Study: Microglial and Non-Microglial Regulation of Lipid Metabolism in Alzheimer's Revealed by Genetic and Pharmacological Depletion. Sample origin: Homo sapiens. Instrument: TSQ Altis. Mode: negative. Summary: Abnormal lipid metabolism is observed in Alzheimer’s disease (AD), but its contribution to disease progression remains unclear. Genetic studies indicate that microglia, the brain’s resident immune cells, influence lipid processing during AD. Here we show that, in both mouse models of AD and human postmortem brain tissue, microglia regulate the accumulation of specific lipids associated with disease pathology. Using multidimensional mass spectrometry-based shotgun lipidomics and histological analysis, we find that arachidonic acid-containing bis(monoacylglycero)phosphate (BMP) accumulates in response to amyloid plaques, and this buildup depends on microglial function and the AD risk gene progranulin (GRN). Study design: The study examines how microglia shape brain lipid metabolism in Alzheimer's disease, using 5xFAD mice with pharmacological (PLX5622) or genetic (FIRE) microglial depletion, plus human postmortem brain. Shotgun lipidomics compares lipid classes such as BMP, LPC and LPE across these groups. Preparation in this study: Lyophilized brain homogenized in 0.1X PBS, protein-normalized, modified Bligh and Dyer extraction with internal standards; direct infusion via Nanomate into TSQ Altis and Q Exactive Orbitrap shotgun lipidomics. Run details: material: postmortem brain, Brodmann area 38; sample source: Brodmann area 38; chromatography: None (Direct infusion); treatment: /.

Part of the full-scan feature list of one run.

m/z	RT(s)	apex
787.7	3	4.9e4
980.7	4	5.9e4
620.4	5	5.5e4
997.9	5	2.5e4
758.5	6	6.7e4
774.0	6	6.2e4
606.5	6	6.3e4
627.0	6	5.0e4
733.6	7	4.7e4
735.7	7	4.7e4
915.2	7	2.7e4
700.1	8	8.1e4
719.9	8	6.9e4
804.3	8	5.4e4
840.9	8	4.4e4
969.9	8	4.2e4
660.0	9	5.3e4
710.0	9	5.0e4
611.6	9	4.2e4
952.1	9	3.9e4
896.1	10	6.6e4
692.2	10	6.4e4
843.0	10	5.8e4
783.8	10	5.6e4
619.0	10	5.6e4
647.5	10	5.1e4
928.1	10	5.1e4
676.7	10	4.2e4
738.7	10	9.1e4
620.7	10	6.8e4
760.1	10	6.6e4
936.6	10	5.5e4
695.1	10	4.4e4
909.0	10	3.8e4
823.8	11	1.0e5
663.7	11	6.6e4
654.5	11	6.5e4
941.5	11	6.1e4
931.5	11	4.2e4
697.7	12	9.4e4
717.2	12	7.8e4
910.4	12	4.8e4
633.5	12	4.0e4
681.1	13	9.7e4
862.4	13	9.2e4
948.0	13	6.6e4
977.4	13	5.9e4
912.5	13	5.5e4
937.9	13	3.8e4
745.7	14	1.2e5
637.4	14	7.5e4
953.9	14	7.2e4
988.1	14	7.1e4
979.6	14	6.7e4
999.4	14	5.6e4
899.0	14	5.4e4
960.2	14	5.1e4
982.9	14	4.6e4
668.7	14	9.5e4
617.7	14	9.5e4
670.7	14	9.0e4
626.8	14	8.4e4
609.5	14	7.3e4
773.2	14	6.8e4
930.7	14	6.5e4
948.5	14	6.4e4
661.6	14	5.8e4
928.9	14	5.5e4
955.2	14	4.1e4
735.8	15	8.3e4
662.7	15	8.2e4
641.7	15	7.9e4
664.5	15	7.8e4
622.7	15	7.7e4
851.3	15	7.6e4
618.6	15	7.6e4
657.3	15	7.5e4
880.1	15	7.4e4
852.1	15	6.7e4
625.0	15	6.6e4
623.7	15	6.6e4
922.7	15	6.6e4
961.5	15	6.5e4
636.5	15	6.2e4
950.5	15	6.1e4
916.9	15	4.7e4
956.3	15	4.6e4
667.9	16	1.1e5
683.0	16	9.8e4
729.9	16	9.4e4
703.4	16	9.4e4
666.0	16	8.8e4
671.7	16	8.7e4
614.5	16	8.6e4
646.7	16	8.4e4
633.0	16	7.7e4
638.5	16	7.2e4
936.4	16	6.7e4
803.0	16	6.6e4
653.3	16	6.3e4
655.2	16	6.0e4
684.9	16	5.8e4
985.5	16	5.4e4
899.9	16	3.9e4
708.0	17	1.6e5
712.5	17	1.2e5
828.5	17	1.1e5
878.3	17	9.9e4
975.3	17	9.5e4
648.4	17	9.2e4
604.6	17	8.9e4
669.9	17	8.9e4
946.7	17	8.5e4
909.0	17	8.3e4
706.5	17	8.0e4
926.4	17	7.7e4
979.4	17	7.6e4
691.6	17	7.6e4
969.7	17	7.1e4
647.5	17	7.1e4
940.5	17	7.0e4
895.5	17	6.9e4
871.9	17	6.7e4
627.7	17	6.6e4
982.0	17	6.5e4
983.4	17	5.6e4
725.4	18	1.5e5
743.4	18	1.5e5
770.2	18	1.3e5
634.5	18	1.0e5
605.7	18	9.3e4
616.8	18	8.6e4
644.9	18	8.2e4
640.2	18	8.0e4
618.0	18	7.8e4
656.6	18	7.7e4
621.5	18	7.6e4
704.3	18	7.5e4
956.7	18	6.9e4
942.0	18	6.1e4
959.3	18	6.0e4
992.3	18	5.0e4
729.4	18	1.3e5
799.6	18	1.2e5
698.2	18	1.1e5
741.7	18	1.0e5
699.1	18	1.0e5
735.2	18	9.9e4
672.5	18	9.6e4
705.9	18	9.1e4
928.6	18	9.0e4
645.9	18	9.0e4
830.3	18	8.6e4
732.4	18	8.4e4
864.2	18	8.2e4
912.5	18	7.7e4
828.0	18	7.2e4
881.1	18	7.0e4
653.9	18	6.5e4
608.5	18	6.3e4
757.8	18	6.1e4
944.1	18	5.6e4
995.4	18	5.6e4
994.6	18	4.9e4
731.7	19	1.4e5
806.1	19	1.3e5
624.6	19	9.6e4
615.5	19	9.4e4
815.5	19	9.2e4
713.5	19	8.8e4
642.7	19	8.7e4
669.1	19	8.0e4
644.1	19	7.7e4
613.7	19	7.7e4
874.3	19	7.5e4
608.9	19	7.4e4
639.6	19	6.9e4
896.9	19	6.9e4
938.6	19	6.8e4
960.7	19	6.5e4
793.6	20	3.1e5
866.6	20	1.3e5
918.8	20	1.2e5
917.5	20	1.1e5
697.3	20	1.0e5
875.7	20	1.0e5
674.0	20	1.0e5
733.3	20	9.1e4
900.2	20	8.6e4
907.5	20	8.2e4
721.9	20	8.2e4
971.8	20	7.9e4
899.6	20	7.0e4
953.4	20	6.4e4
897.7	20	6.4e4
988.8	20	6.1e4
980.0	20	4.5e4
754.6	21	2.2e5
736.1	21	1.0e5
625.9	21	9.3e4
650.2	21	8.9e4
869.5	21	8.1e4
992.7	21	6.7e4
927.0	21	6.3e4
991.6	21	5.6e4
966.5	21	5.5e4
725.5	22	1.6e5
620.3	22	1.3e5
619.4	22	1.2e5
876.4	22	1.0e5
827.6	22	9.8e4
681.0	22	9.6e4
614.0	22	9.5e4
613.0	22	9.2e4
607.2	22	9.1e4
615.0	22	8.3e4
643.3	22	8.0e4
816.1	22	7.6e4
933.2	22	7.0e4
912.7	22	6.8e4
869.9	22	6.5e4
963.0	22	5.7e4
987.5	22	5.5e4
742.5	22	2.5e5
718.3	22	1.6e5
714.2	22	1.4e5
740.3	22	1.2e5
694.7	22	1.2e5
732.7	22	8.8e4
734.2	22	8.4e4
893.4	22	7.5e4
995.0	22	7.2e4
907.9	22	6.3e4
964.8	22	6.3e4
944.7	22	5.9e4
982.5	22	5.6e4
672.0	23	8.4e4
760.0	23	8.3e4
661.7	23	7.5e4
652.4	23	7.4e4
972.4	23	6.7e4
955.5	23	6.2e4
853.3	23	6.0e4
994.1	23	5.0e4
801.3	24	1.0e5
691.2	24	1.0e5
829.2	24	1.0e5
630.1	24	9.5e4
637.9	24	8.8e4
610.4	24	8.2e4
633.4	24	7.8e4
611.5	24	6.5e4
872.1	24	5.6e4
967.7	24	5.5e4
736.5	25	1.3e5
605.0	25	9.7e4
854.9	25	7.5e4
879.1	25	6.5e4
669.8	25	6.3e4
921.5	26	2.0e5
683.6	26	1.3e5
924.5	26	1.3e5
621.0	26	1.1e5
908.3	26	1.1e5
946.3	26	1.0e5
927.7	26	1.0e5
646.4	26	9.7e4
936.8	26	9.7e4
942.5	26	8.7e4
642.2	26	8.2e4
986.8	26	8.0e4
976.5	26	7.8e4
953.8	26	7.3e4
948.8	26	7.3e4
941.1	26	6.5e4
956.1	26	6.1e4
985.2	26	5.3e4
971.4	26	5.2e4
714.6	26	1.5e5
737.3	26	1.4e5
628.3	26	1.4e5
700.0	26	1.3e5
734.7	26	1.0e5
760.9	26	9.0e4
662.1	26	8.7e4
644.6	26	7.5e4
921.1	26	7.5e4
623.0	26	7.3e4
635.0	26	7.2e4
929.1	26	6.8e4
937.4	26	6.4e4
647.0	26	6.3e4
995.9	26	6.2e4
738.8	27	1.1e5
675.5	27	9.7e4
667.3	27	8.7e4
609.8	27	8.4e4
640.9	27	8.2e4
632.1	27	7.8e4
607.9	27	7.8e4
689.8	27	7.1e4
958.7	27	6.8e4
911.7	27	6.5e4
986.1	27	6.1e4
897.3	27	5.9e4
997.3	27	5.3e4
628.7	28	1.2e5
876.6	28	1.2e5
659.4	28	9.7e4
909.9	28	9.0e4
847.0	28	8.9e4
623.9	28	7.9e4
635.5	28	7.5e4
929.8	28	6.8e4
915.3	28	6.5e4
965.0	28	5.4e4
989.0	28	4.5e4
711.9	29	1.2e5
605.6	29	8.2e4
947.7	29	6.4e4
993.1	29	5.9e4
984.7	29	5.5e4
973.4	29	4.9e4
614.5	30	9.1e4
663.2	30	8.7e4
951.5	30	8.0e4
759.1	30	7.8e4
631.2	30	6.5e4
803.2	30	9.7e4
626.7	30	9.4e4
676.2	30	9.1e4
641.3	30	6.5e4
999.0	30	6.4e4
991.0	30	6.1e4
898.0	30	5.9e4
976.8	30	5.1e4
987.4	30	4.7e4
851.6	31	1.0e5
683.0	31	8.7e4
995.4	31	6.2e4
964.5	31	5.9e4
961.6	31	5.3e4
957.8	31	4.8e4
784.7	32	1.4e5
882.5	32	9.7e4
856.7	32	8.4e4
949.5	32	8.0e4
637.9	32	7.6e4
907.3	32	7.2e4
998.6	32	7.1e4
901.1	32	6.5e4
924.1	32	5.7e4
977.2	32	5.3e4
997.6	32	4.8e4
665.4	33	1.1e5
674.5	33	9.8e4
627.5	33	8.4e4
604.4	33	7.7e4
655.9	33	7.2e4
640.5	33	6.9e4
953.2	33	6.7e4
967.0	33	6.3e4
895.6	33	5.2e4
695.0	33	5.1e4
994.5	33	4.6e4
735.6	34	8.9e4
902.2	34	7.8e4
919.6	34	7.8e4
873.2	34	7.7e4
939.3	34	7.2e4
651.3	34	6.3e4
962.1	34	5.1e4
625.0	34	8.2e4
881.1	34	7.5e4
996.1	34	6.1e4
966.2	34	5.5e4
956.1	34	4.8e4
999.5	34	4.0e4
757.7	35	1.0e5
847.9	35	8.9e4
697.6	35	8.7e4
616.4	35	8.6e4
656.8	35	8.2e4
606.1	35	7.4e4
950.8	35	7.0e4
915.7	35	6.9e4
671.7	35	6.0e4
623.5	35	5.6e4
696.4	36	1.1e5
757.0	36	1.0e5
859.5	36	8.9e4
659.8	36	8.5e4
640.8	36	6.6e4
906.1	36	4.3e4
755.5	37	1.1e5
659.0	37	9.7e4
619.1	37	9.5e4
943.5	37	7.0e4
637.3	37	6.9e4
654.5	37	6.2e4
